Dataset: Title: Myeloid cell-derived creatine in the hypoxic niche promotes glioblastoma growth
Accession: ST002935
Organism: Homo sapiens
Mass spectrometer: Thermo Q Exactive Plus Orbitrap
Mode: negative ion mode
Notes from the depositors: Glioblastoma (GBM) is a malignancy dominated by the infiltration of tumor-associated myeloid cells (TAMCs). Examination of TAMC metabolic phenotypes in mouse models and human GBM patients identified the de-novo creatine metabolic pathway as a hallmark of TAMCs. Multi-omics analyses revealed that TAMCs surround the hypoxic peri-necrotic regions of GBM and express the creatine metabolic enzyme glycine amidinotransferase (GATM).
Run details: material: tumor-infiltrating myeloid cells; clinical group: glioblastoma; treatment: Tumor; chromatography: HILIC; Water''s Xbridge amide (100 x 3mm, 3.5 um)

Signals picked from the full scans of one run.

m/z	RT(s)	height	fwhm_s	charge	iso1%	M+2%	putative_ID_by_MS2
99.0064	659	1.0e6	14	-	-	-
239.0773	659	2.7e5	14	-	-	-
96.9696	663	1.6e6	28	-	-	-
116.0717	665	1.3e6	14	-	-	-	C5H10NO2-
99.0062	665	9.3e5	26	-	-	-
112.0516	665	8.8e5	8	1	7	-
60.0171	669	3.9e6	34	-	-	-
120.0383	671	1.3e6	20	-	-	-
116.0717	673	1.3e6	16	-	-	-	C5H10NO2-
112.0517	673	8.8e5	12	-	-	-
119.0306	675	2.1e5	54	-	-	-
61.9882	679	5.6e5	38	-	-	-
112.0517	684	8.2e5	30	-	-	-
119.0406	686	1.6e5	44	-	-	-
116.0717	688	1.3e6	14	-	-	-	C5H10NO2-
98.9667	688	6.5e5	56	-	-	-
119.0178	688	2.0e5	8	-	-	-
156.9978	690	1.6e5	115	-	-	-
201.0256	692	2.5e5	91	-	-	-
60.0171	698	3.7e6	12	-	-	-
130.0874	700	1.8e6	32	-	-	-
61.9883	702	7.6e5	30	-	-	-
60.0171	704	3.3e6	6	-	-	-
208.9347	704	4.0e5	66	-	-	-
89.0247	706	4.3e6	48	-	-	-
116.0717	706	1.3e6	20	-	-	-	C5H10NO2-
128.0354	706	9.0e5	34	-	-	-
352.9974	706	8.3e5	48	1	11	57
356.9929	706	3.4e5	46	1	12	-
210.9318	706	1.6e5	62	-	-	-
344.0062	708	2.7e5	10	-	-	-
250.9817	708	2.3e5	60	-	-	-
170.8334	708	1.9e5	30	-	-	-
88.0406	716	2.4e6	87	-	-	-
120.0383	716	1.3e6	44	-	-	-
119.0307	716	1.9e5	30	-	-	-
60.0171	720	3.3e6	8	-	-	-
96.9600	720	6.8e5	12	-	-	-
92.0346	722	2.4e6	85	-	-	-
98.9667	726	7.2e5	32	-	-	-
